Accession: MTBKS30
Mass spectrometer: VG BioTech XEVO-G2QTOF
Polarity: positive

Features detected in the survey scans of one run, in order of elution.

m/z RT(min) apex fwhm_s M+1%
171.151 8.65 1.3e2 2 -
184.983 8.65 5.6e2 4 -
184.985 8.66 4.8e2 19 -
113.014 8.66 1.9e2 2 -
293.215 8.66 1.4e2 3 -
469.255 8.66 3.2e2 3 -
186.981 8.67 2.5e2 11 -
507.220 8.67 1.3e2 2 -
267.172 8.67 2.0e2 3 -
190.958 8.67 1.7e2 4 -
494.242 8.67 1.4e2 3 -
158.965 8.68 2.2e2 2 -
295.225 8.68 1.5e2 2 -
151.036 8.68 1.4e2 3 -
472.308 8.69 4.6e2 2 -
156.990 8.69 1.9e2 3 -
112.517 8.69 1.5e2 2 -
90.505 8.69 3.9e2 2 -
279.232 8.69 2.7e2 2 -
182.984 8.69 1.6e2 2 -
518.314 8.69 2.1e2 5 -
113.016 8.69 2.1e2 9 -
500.346 8.69 1.8e2 3 -
147.929 8.69 1.6e2 1 -
139.987 8.70 4.4e2 4 -
493.235 8.70 3.9e2 3 -
158.959 8.70 2.4e2 2 -
91.502 8.70 1.5e2 5 -
608.300 8.70 1.5e2 2 -
160.981 8.70 1.4e2 2 -
140.993 8.70 1.5e2 1 -
469.256 8.70 1.4e2 3 -
130.008 8.70 1.4e2 3 -
438.269 8.71 3.9e2 4 33
131.534 8.71 1.3e2 7 -
281.247 8.71 2.0e2 8 -
473.305 8.71 1.6e2 2 -
169.085 8.72 2.6e2 1 -
501.344 8.72 1.5e2 2 -
115.964 8.72 1.4e2 2 -
141.982 8.73 1.7e2 2 -
182.962 8.73 1.4e2 3 -
158.002 8.73 2.6e2 3 -
518.329 8.73 2.0e2 3 -
227.198 8.73 1.7e2 1 -
472.299 8.74 3.2e2 2 -
147.931 8.74 2.1e2 2 -
111.521 8.74 3.7e2 13 -
279.241 8.74 1.4e2 2 -
493.249 8.74 1.3e2 4 -
335.193 8.75 1.3e2 3 -
102.033 8.75 1.4e2 2 -
190.959 8.78 1.7e2 7 -
91.505 8.78 1.4e2 4 -
279.232 8.78 2.9e2 5 -
94.043 8.78 1.9e2 4 -
455.283 8.79 4.6e2 3 30
140.996 8.79 1.5e2 3 -
112.518 8.79 2.0e2 6 -
493.231 8.79 1.8e2 2 -
455.277 8.80 4.1e2 6 -
113.017 8.80 2.4e2 2 -
156.989 8.80 2.3e2 2 -
213.186 8.80 1.6e2 1 -
130.046 8.80 1.3e2 4 -
158.960 8.81 2.0e2 5 -
131.533 8.81 1.5e2 3 -
109.521 8.81 1.5e2 6 -
456.280 8.82 1.6e2 3 -
500.344 8.82 1.9e2 6 -
142.123 8.83 3.0e2 1 -
171.152 8.83 1.6e2 2 -
158.962 8.83 1.8e2 3 -
182.960 8.83 1.4e2 3 -
267.172 8.84 3.0e2 2 -
186.952 8.84 1.3e2 2 -
624.294 8.84 1.4e2 4 -
94.043 8.85 1.8e2 1 -
147.933 8.85 1.7e2 3 -
158.000 8.85 2.3e2 1 -
147.924 8.85 1.3e2 2 -
149.929 8.86 1.4e2 2 -
130.049 8.86 1.4e2 5 -
279.235 8.86 2.3e2 2 -
267.175 8.87 5.0e2 3 17
184.982 8.87 4.2e2 1 -
169.086 8.87 2.7e2 2 -
131.533 8.87 2.1e2 2 -
190.957 8.87 1.9e2 2 -
223.986 8.87 1.7e2 2 -
112.520 8.87 1.4e2 1 -
171.147 8.87 1.2e2 2 -
451.247 8.87 4.4e2 3 -
297.238 8.87 2.8e2 4 -
141.982 8.87 1.9e2 8 -
353.210 8.87 1.8e2 1 -
195.990 8.87 1.5e2 2 -
223.990 8.87 1.4e2 3 -
381.076 8.87 1.3e2 2 -
158.958 8.88 1.8e2 2 -
157.999 8.89 3.2e2 2 -
224.167 8.89 2.8e2 2 -
113.016 8.89 2.2e2 1 -
227.196 8.89 1.4e2 2 -
110.019 8.90 2.4e2 5 -
224.157 8.90 2.1e2 4 -
85.074 8.90 1.7e2 2 -
151.034 8.90 1.3e2 2 -
94.043 8.91 1.9e2 6 -
158.962 8.91 1.8e2 2 -
225.181 8.91 1.4e2 2 -
279.230 8.91 2.9e2 5 -
186.980 8.91 2.6e2 7 -
91.501 8.91 2.1e2 4 -
224.166 8.92 3.0e2 4 -
113.015 8.92 2.8e2 3 -
223.988 8.92 2.0e2 4 -
439.285 8.92 1.9e2 4 -
121.061 8.92 1.2e2 3 -
281.245 8.92 1.5e2 1 -
169.083 8.93 2.5e2 4 -
153.128 8.93 1.4e2 7 -
277.215 8.95 1.7e2 5 -
112.520 8.95 1.6e2 3 -
130.005 8.95 1.6e2 3 -
143.958 8.96 1.5e2 1 -
158.002 8.97 2.9e2 10 -
147.931 8.97 1.9e2 5 -
186.982 8.97 1.8e2 7 -
90.506 8.98 3.6e2 7 -
279.225 8.98 2.1e2 3 -
195.990 8.98 1.4e2 4 -
85.074 8.98 1.5e2 2 -
224.165 8.99 3.2e2 3 -
130.008 8.99 1.6e2 7 -
281.246 8.99 2.3e2 3 -
91.504 8.99 1.8e2 6 -
110.021 9.00 1.6e2 6 -
590.284 9.00 1.3e2 5 -
169.086 9.01 2.4e2 2 -
498.315 9.01 2.3e2 3 -
151.036 9.01 1.8e2 2 -
381.083 9.01 1.6e2 3 -
139.988 9.01 5.1e2 3 -
142.120 9.01 2.4e2 5 -
141.985 9.01 1.5e2 2 -
188.956 9.01 2.1e2 1 -
190.956 9.01 1.8e2 3 -
182.961 9.02 2.3e2 2 -
158.958 9.02 1.3e2 4 -
451.253 9.03 1.4e2 1 -
224.161 9.03 3.0e2 2 -
279.229 9.03 1.7e2 2 -
435.259 9.04 1.7e2 3 -
130.048 9.04 1.6e2 2 -
267.174 9.04 3.0e2 3 26
470.295 9.04 1.4e2 4 -
158.963 9.05 2.5e2 8 -
156.987 9.05 1.7e2 2 -
130.006 9.05 1.4e2 3 -
498.323 9.05 2.9e2 3 -
149.930 9.05 1.7e2 5 -
223.992 9.05 1.4e2 6 -
151.034 9.05 1.4e2 2 -
140.995 9.05 2.2e2 7 -
281.243 9.05 2.0e2 3 -
148.061 9.05 1.4e2 2 -
456.687 9.05 1.2e2 2 -
94.046 9.06 1.9e2 2 -
163.039 9.06 2.0e2 1 -
297.243 9.07 2.2e2 2 -
147.930 9.08 1.6e2 5 -
284.331 9.08 6.2e2 3 -
479.289 9.08 3.0e2 3 -
111.519 9.08 2.7e2 5 -
337.273 9.08 2.1e2 2 -
253.222 9.08 1.3e2 4 -
479.304 9.09 2.0e2 4 -
121.065 9.09 1.6e2 4 -
158.000 9.12 2.6e2 4 -
110.019 9.12 2.4e2 5 -
148.059 9.12 1.6e2 4 -
223.984 9.12 1.5e2 5 -
149.927 9.14 1.5e2 3 -
452.243 9.14 1.4e2 3 -
190.955 9.14 1.5e2 6 -
156.990 9.15 1.7e2 12 -
142.123 9.15 2.6e2 9 -
151.036 9.15 1.4e2 6 -
195.993 9.16 1.3e2 4 -
200.199 9.16 2.5e2 4 -
279.232 9.17 2.8e2 10 -
336.263 9.18 1.5e2 4 -
123.119 9.18 1.3e2 3 -
521.352 9.18 3.9e2 2 -
224.163 9.18 3.7e2 13 -
335.251 9.18 3.5e2 4 -
532.353 9.19 3.9e2 2 -
243.210 9.19 3.3e2 4 -
262.227 9.19 2.5e2 3 -
